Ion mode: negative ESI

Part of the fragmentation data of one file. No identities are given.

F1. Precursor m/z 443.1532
m/z | intensità (%)
:--- | :---
41.995 | 16
59.009 | 26
61.983 | 58
115.072 | 5
125.033 | 26
128.044 | 34
135.938 | 5
142.059 | 5
146.964 | 39
147.040 | 16
153.039 | 16
154.022 | 16
165.053 | 100
172.958 | 5
185.063 | 53
194.031 | 5
277.052 | 5
295.251 | 5
328.988 | 5

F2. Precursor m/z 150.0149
m/z | intensità (%)
:--- | :---
61.986 | 100
88.037 | 10

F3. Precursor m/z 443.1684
m/z | intensità (%)
:--- | :---
41.995 | 10
59.011 | 41
61.985 | 35
96.952 | 5
125.020 | 5
129.088 | 5
146.963 | 39
157.045 | 5
165.056 | 15
167.056 | 5
169.009 | 10
179.019 | 5
193.035 | 10
194.038 | 100
201.036 | 5
248.085 | 5
283.260 | 5
299.049 | 5
313.108 | 10
355.159 | 10
399.122 | 10
399.144 | 10

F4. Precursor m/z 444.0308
m/z | intensità (%)
:--- | :---
59.010 | 15
78.959 | 30
96.967 | 100
184.001 | 46
259.011 | 61
259.036 | 30
271.105 | 15
276.867 | 15
338.881 | 15
347.047 | 15
348.046 | 15

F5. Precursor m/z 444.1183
m/z | intensità (%)
:--- | :---
41.996 | 3
57.032 | 3
59.011 | 5
60.015 | 3
61.984 | 39
71.011 | 2
73.036 | 2
75.006 | 2
85.027 | 2
99.004 | 3
128.045 | 2
129.012 | 4
134.043 | 100
135.944 | 3
142.017 | 3
146.963 | 12
147.026 | 7
147.038 | 4
165.051 | 17
166.053 | 4
167.056 | 3
296.087 | 6

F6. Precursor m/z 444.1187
m/z | intensità (%)
:--- | :---
41.996 | 3
57.032 | 3
59.011 | 5
60.015 | 3
61.984 | 39
71.011 | 2
73.036 | 2
75.006 | 2
85.027 | 2
99.004 | 3
128.045 | 2
129.012 | 4
134.043 | 100
135.944 | 3
142.017 | 3
146.963 | 12
147.026 | 7
147.038 | 4
165.051 | 17
166.053 | 4
167.056 | 3
296.087 | 6

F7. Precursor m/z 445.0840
m/z | intensità (%)
:--- | :---
41.996 | 7
59.012 | 32
61.984 | 7
106.984 | 70
121.025 | 7
146.962 | 7
167.058 | 19
168.039 | 39
179.017 | 100
181.033 | 7
194.041 | 7
205.153 | 7
211.051 | 68
223.019 | 32
233.016 | 7
233.025 | 7
276.034 | 19
313.071 | 7
349.194 | 13
349.220 | 7
381.111 | 7
385.272 | 7

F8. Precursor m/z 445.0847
m/z | intensità (%)
:--- | :---
41.996 | 7
59.012 | 32
61.984 | 7
106.984 | 70
121.025 | 7
146.962 | 7
167.058 | 19
168.039 | 39
179.017 | 100
181.033 | 7
194.041 | 7
205.153 | 7
211.051 | 68
223.019 | 32
233.016 | 7
233.025 | 7
276.034 | 19
313.071 | 7
349.194 | 13
349.220 | 7
381.111 | 7
385.272 | 7

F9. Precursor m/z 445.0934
m/z | intensità (%)
:--- | :---
59.009 | 100
103.002 | 80
141.014 | 29
153.013 | 29
153.024 | 14
183.025 | 43
193.034 | 71
223.030 | 71
228.963 | 14
243.040 | 43
243.053 | 29
363.088 | 58

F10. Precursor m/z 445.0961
m/z | intensità (%)
:--- | :---
59.008 | 35
59.014 | 52
78.956 | 100
96.967 | 17
148.959 | 17
154.972 | 69
166.973 | 17
223.026 | 52
271.099 | 17
336.908 | 17

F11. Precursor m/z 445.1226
m/z | intensità (%)
:--- | :---
59.011 | 53
61.983 | 5
73.028 | 3
89.041 | 3
118.992 | 3
125.032 | 100
134.042 | 5
135.039 | 3
146.964 | 6
147.044 | 5
165.049 | 22
166.060 | 3
186.070 | 3
223.030 | 21
236.093 | 3
236.106 | 3
293.178 | 3
297.146 | 12
297.247 | 3
297.255 | 3
313.079 | 27
380.972 | 5

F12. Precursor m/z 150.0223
m/z | intensità (%)
:--- | :---
41.994 | 14
47.966 | 43
59.011 | 14
60.971 | 14
61.988 | 43
62.987 | 100
63.957 | 14
79.954 | 29
108.044 | 14

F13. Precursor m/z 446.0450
m/z | intensità (%)
:--- | :---
59.008 | 5
60.012 | 5
78.958 | 15
88.037 | 10
96.964 | 5
114.999 | 24
132.027 | 15
154.975 | 20
156.039 | 15
157.017 | 5
168.022 | 5
174.051 | 5
185.059 | 10
210.998 | 5
212.014 | 5
224.026 | 10
229.037 | 20
247.055 | 10
272.051 | 100
290.059 | 10

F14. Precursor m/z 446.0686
m/z | intensità (%)
:--- | :---
59.011 | 100
78.950 | 25
78.957 | 75
87.003 | 25
96.971 | 50
154.969 | 100
166.973 | 50
223.018 | 25
224.025 | 25
234.907 | 25
331.913 | 25
420.836 | 25

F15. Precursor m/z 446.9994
m/z | intensità (%)
:--- | :---
59.011 | 38
68.995 | 57
96.964 | 19
112.982 | 95
149.007 | 38
154.969 | 19
165.039 | 95
178.884 | 57
180.898 | 19
194.906 | 19
223.024 | 19
225.004 | 19
225.019 | 19
232.925 | 19
260.905 | 19
262.976 | 19
294.872 | 19
304.997 | 19
307.014 | 19
351.008 | 100
359.106 | 38
410.976 | 38

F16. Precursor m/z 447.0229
m/z | intensità (%)
:--- | :---
68.994 | 19
112.982 | 29
160.036 | 39
165.035 | 29
204.026 | 100
223.020 | 10
290.997 | 10
403.020 | 10

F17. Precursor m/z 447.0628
m/z | intensità (%)
:--- | :---
149.005 | 15
165.039 | 100
225.007 | 20

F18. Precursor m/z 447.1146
m/z | intensità (%)
:--- | :---
42.997 | 12
59.011 | 64
68.995 | 21
78.953 | 12
85.029 | 12
96.969 | 8
112.982 | 93
149.008 | 25
149.019 | 8
165.039 | 100
223.024 | 12
224.027 | 12
225.027 | 12
262.979 | 12
323.116 | 28
367.105 | 50
385.116 | 39
411.093 | 29
428.960 | 21
428.977 | 12
429.102 | 97
447.117 | 60

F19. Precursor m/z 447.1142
m/z | intensità (%)
:--- | :---
42.998 | 8
59.011 | 53
68.992 | 36
78.957 | 17
96.967 | 8
112.980 | 80
149.008 | 32
165.036 | 100
176.932 | 5
179.103 | 5
223.025 | 8
234.917 | 8
279.117 | 9
323.125 | 18
349.094 | 9
367.106 | 20
384.952 | 9
385.115 | 34
411.089 | 41
428.979 | 11
429.113 | 37
447.119 | 34

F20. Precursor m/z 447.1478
m/z | intensità (%)
:--- | :---
59.011 | 100
68.993 | 32
112.983 | 47
165.040 | 89
180.982 | 16
201.080 | 16
205.055 | 32
223.030 | 32
223.066 | 91
223.093 | 16
225.021 | 32
255.004 | 16
262.978 | 16

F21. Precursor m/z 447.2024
m/z | intensità (%)
:--- | :---
41.995 | 2
59.016 | 2
61.988 | 5
68.992 | 2
72.988 | 2
101.018 | 5
112.980 | 7
165.040 | 12
168.037 | 2
179.017 | 5
205.157 | 16
211.047 | 2
223.028 | 5
225.012 | 2
255.230 | 2
340.979 | 2
351.218 | 100
403.357 | 2
429.331 | 2
447.208 | 2

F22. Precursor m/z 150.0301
m/z | intensità (%)
:--- | :---
41.995 | 25
55.025 | 25
64.002 | 25
65.012 | 50
65.997 | 50
74.985 | 100
75.988 | 75
78.955 | 25
133.975 | 25

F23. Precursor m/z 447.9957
m/z | intensità (%)
:--- | :---
59.011 | 50
165.044 | 50
166.035 | 100
363.081 | 50
448.002 | 50

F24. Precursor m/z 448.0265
m/z | intensità (%)
:--- | :---
94.922 | 100
112.980 | 67
149.009 | 33
165.041 | 67
166.035 | 33
312.174 | 33

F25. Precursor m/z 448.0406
m/z | intensità (%)
:--- | :---
94.922 | 100
112.980 | 67
149.009 | 33
165.041 | 67
166.035 | 33
312.174 | 33

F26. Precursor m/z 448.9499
m/z | intensità (%)
:--- | :---
42.997 | 15
59.011 | 100
119.010 | 3
165.038 | 8
167.038 | 5
249.127 | 5
267.128 | 6
293.111 | 5
308.944 | 10
311.123 | 4
311.167 | 68
316.931 | 7
344.917 | 4
352.855 | 16
352.929 | 19
360.939 | 8
386.954 | 5
386.978 | 4
412.823 | 75
412.926 | 4
430.943 | 31
431.147 | 7

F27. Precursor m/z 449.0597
m/z | intensità (%)
:--- | :---
59.012 | 100
78.953 | 51
311.165 | 51

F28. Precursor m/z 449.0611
m/z | intensità (%)
:--- | :---
59.012 | 28
61.987 | 11
74.985 | 6
89.040 | 11
96.957 | 6
149.007 | 52
165.039 | 41
167.016 | 28
167.038 | 17
182.045 | 6
208.971 | 11
223.026 | 49
224.022 | 11
225.004 | 100
226.007 | 22
226.999 | 28
282.994 | 17
297.042 | 28
299.028 | 28
357.013 | 11
371.061 | 17
431.031 | 11

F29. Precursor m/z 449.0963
m/z | intensità (%)
:--- | :---
59.011 | 60
71.008 | 5
112.983 | 5
135.027 | 5
145.058 | 21
147.023 | 10
160.038 | 66
161.037 | 5
165.035 | 5
166.041 | 5
190.032 | 16
204.024 | 100
205.027 | 5
222.072 | 5
223.026 | 5
226.011 | 5
260.919 | 5
263.097 | 5
294.976 | 5
300.941 | 5
311.171 | 10
449.093 | 5

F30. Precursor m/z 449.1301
m/z | intensità (%)
:--- | :---
59.012 | 100
78.957 | 29
96.967 | 14
154.977 | 22
165.040 | 22
167.031 | 14
187.109 | 14
205.121 | 14
214.950 | 14
232.952 | 14
245.085 | 14
249.110 | 14
293.097 | 36
311.163 | 29
337.083 | 29
355.094 | 22
387.120 | 22
399.089 | 29
399.106 | 22
413.112 | 22
431.118 | 29
449.125 | 36

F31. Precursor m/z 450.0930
m/z | intensità (%)
:--- | :---
61.985 | 100
165.038 | 4

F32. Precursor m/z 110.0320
m/z | intensità (%)
:--- | :---
41.998 | 100
64.004 | 12

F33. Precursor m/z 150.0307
m/z | intensità (%)
:--- | :---
44.977 | 51
47.965 | 100
60.969 | 51
62.987 | 51

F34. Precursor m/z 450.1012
m/z | intensità (%)
:--- | :---
59.010 | 46
61.984 | 49
89.020 | 14
93.028 | 7
141.013 | 7
146.960 | 7
149.044 | 7
150.055 | 29
151.052 | 7
154.025 | 7
165.008 | 14
165.042 | 14
168.068 | 21
169.072 | 7
169.084 | 7
172.034 | 14
194.043 | 100
197.029 | 29
216.025 | 51
257.936 | 14
311.069 | 14
312.169 | 14

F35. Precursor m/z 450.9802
m/z | intensità (%)
:--- | :---
141.018 | 66
204.967 | 100
246.969 | 34
286.954 | 34
286.971 | 66
326.910 | 34

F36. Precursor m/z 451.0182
m/z | intensità (%)
:--- | :---
59.012 | 67
78.956 | 67
78.965 | 33
135.028 | 67
240.956 | 33
336.906 | 33
369.026 | 100
414.996 | 67
433.005 | 100
433.023 | 33

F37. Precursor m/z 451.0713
m/z | intensità (%)
:--- | :---
59.010 | 7
135.028 | 100
206.083 | 4
258.913 | 4
293.051 | 9
302.937 | 4
391.283 | 7

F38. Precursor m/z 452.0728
m/z | intensità (%)
:--- | :---
45.990 | 3
61.986 | 100

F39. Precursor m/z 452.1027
m/z | intensità (%)
:--- | :---
88.039 | 19
130.045 | 100
283.093 | 24
283.109 | 14
299.050 | 10
302.925 | 5

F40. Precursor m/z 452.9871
m/z | intensità (%)
:--- | :---
59.010 | 25
89.030 | 25
132.044 | 100
175.038 | 25
252.974 | 25

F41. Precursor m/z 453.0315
m/z | intensità (%)
:--- | :---
59.012 | 42
158.023 | 14
160.031 | 14
160.041 | 28
204.028 | 100
226.005 | 14

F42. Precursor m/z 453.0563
m/z | intensità (%)
:--- | :---
59.010 | 12
78.956 | 23
96.967 | 100
132.025 | 5
133.011 | 5
136.959 | 17
138.979 | 23
154.970 | 12
156.895 | 5
159.011 | 12
174.954 | 5
198.955 | 5
240.921 | 5
247.019 | 5
247.035 | 5
251.031 | 17
309.040 | 12
314.868 | 12
318.879 | 12
374.843 | 12
377.033 | 12
395.046 | 12

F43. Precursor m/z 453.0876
m/z | intensità (%)
:--- | :---
59.010 | 17
61.987 | 3
84.997 | 3
89.020 | 3
94.977 | 7
121.998 | 3
127.009 | 3
148.057 | 3
153.037 | 3
154.023 | 30
165.002 | 14
172.097 | 3
191.043 | 3
197.032 | 100
198.034 | 7
219.011 | 3
241.071 | 7
265.137 | 3
304.081 | 3
309.033 | 3
352.861 | 3
374.832 | 3

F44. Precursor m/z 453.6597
m/z | intensità (%)
:--- | :---
59.011 | 4
78.956 | 39
96.967 | 9
125.029 | 9
125.039 | 17
176.992 | 13
195.005 | 54
320.030 | 4
321.048 | 100

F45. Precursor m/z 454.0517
m/z | intensità (%)
:--- | :---
45.989 | 3
61.985 | 100

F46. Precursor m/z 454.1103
m/z | intensità (%)
:--- | :---
59.010 | 16
128.028 | 16
162.037 | 32
168.986 | 16
178.030 | 16
190.013 | 16
190.034 | 100
190.049 | 16
325.066 | 32
339.122 | 16
349.103 | 16
357.841 | 16
367.102 | 16
368.092 | 16
369.024 | 32
382.143 | 32
399.835 | 16

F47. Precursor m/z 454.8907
m/z | intensità (%)
:--- | :---
59.009 | 12
78.957 | 100
96.967 | 35
148.959 | 34
166.971 | 62
180.894 | 6
180.909 | 12
198.910 | 6
199.005 | 6
213.008 | 6
241.067 | 6
250.974 | 6
255.075 | 6
286.911 | 12
338.907 | 17
348.879 | 12
418.864 | 12
418.875 | 6

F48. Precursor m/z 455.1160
m/z | intensità (%)
:--- | :---
59.013 | 100
88.039 | 51
130.044 | 51
153.034 | 51
223.003 | 51
234.063 | 51

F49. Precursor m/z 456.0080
m/z | intensità (%)
:--- | :---
216.054 | 33
300.046 | 33
393.997 | 67
419.985 | 67
438.004 | 100

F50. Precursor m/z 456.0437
m/z | intensità (%)
:--- | :---
78.956 | 57
96.967 | 100
158.921 | 82
176.932 | 82
194.023 | 18
248.955 | 13
260.088 | 13
273.036 | 13
273.985 | 13
274.975 | 22
281.963 | 13
290.071 | 13
292.000 | 62
334.025 | 13
358.066 | 26
358.082 | 18
371.009 | 22
388.036 | 18
395.032 | 13
395.998 | 13
413.041 | 30
456.037 | 58

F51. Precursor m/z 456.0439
m/z | intensità (%)
:--- | :---
78.956 | 69
96.967 | 75
150.978 | 19
158.923 | 100
176.934 | 71
194.021 | 13
217.078 | 8
242.081 | 8
248.953 | 11
273.992 | 8
274.977 | 18
292.000 | 33
297.049 | 8
315.063 | 9
334.025 | 8
358.072 | 27
371.015 | 31
388.045 | 18
395.030 | 10
413.044 | 19
438.036 | 10
456.041 | 42

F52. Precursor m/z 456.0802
m/z | intensità (%)
:--- | :---
59.016 | 5
226.011 | 2
242.057 | 2
256.063 | 2
265.156 | 5
270.054 | 2
299.075 | 2
327.077 | 27
368.924 | 2
370.081 | 100
370.192 | 2
371.051 | 2
412.084 | 2
414.074 | 10

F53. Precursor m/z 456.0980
m/z | intensità (%)
:--- | :---
59.010 | 3
61.987 | 100
110.029 | 3
153.041 | 98
166.059 | 3
196.049 | 39

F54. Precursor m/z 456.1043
m/z | intensità (%)
:--- | :---
61.986 | 100
110.032 | 3
153.038 | 69
196.043 | 33

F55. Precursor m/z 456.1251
m/z | intensità (%)
:--- | :---
109.035 | 3
135.025 | 8
152.045 | 8
192.083 | 3
220.019 | 3
241.069 | 3
284.085 | 100

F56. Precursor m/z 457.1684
m/z | intensità (%)
:--- | :---
192.049 | 100
236.079 | 65

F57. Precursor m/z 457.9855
m/z | intensità (%)
:--- | :---
59.010 | 100
78.951 | 50
96.967 | 100
136.959 | 50
154.972 | 50
166.973 | 50
234.920 | 50
246.039 | 50
247.052 | 100
258.044 | 100
278.888 | 50
278.913 | 50
359.975 | 50
359.993 | 100
360.044 | 50
439.978 | 50

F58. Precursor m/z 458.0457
m/z | intensità (%)
:--- | :---
78.954 | 63
96.961 | 16
114.999 | 16
132.027 | 47
156.036 | 16
166.974 | 32
184.074 | 16
185.046 | 32
194.947 | 16
228.064 | 32
229.041 | 47
247.057 | 16
272.051 | 100
272.070 | 16
290.061 | 16
396.869 | 16
421.869 | 47

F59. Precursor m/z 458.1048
m/z | intensità (%)
:--- | :---
78.953 | 92
96.968 | 100
98.969 | 37
125.032 | 18
194.997 | 18
201.006 | 37
213.008 | 18
214.019 | 18
215.015 | 18
321.047 | 18
421.854 | 18

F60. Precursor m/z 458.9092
m/z | intensità (%)
:--- | :---
59.009 | 100
100.985 | 20
294.898 | 80
315.058 | 20
358.882 | 20
376.886 | 20
422.847 | 20
422.867 | 20
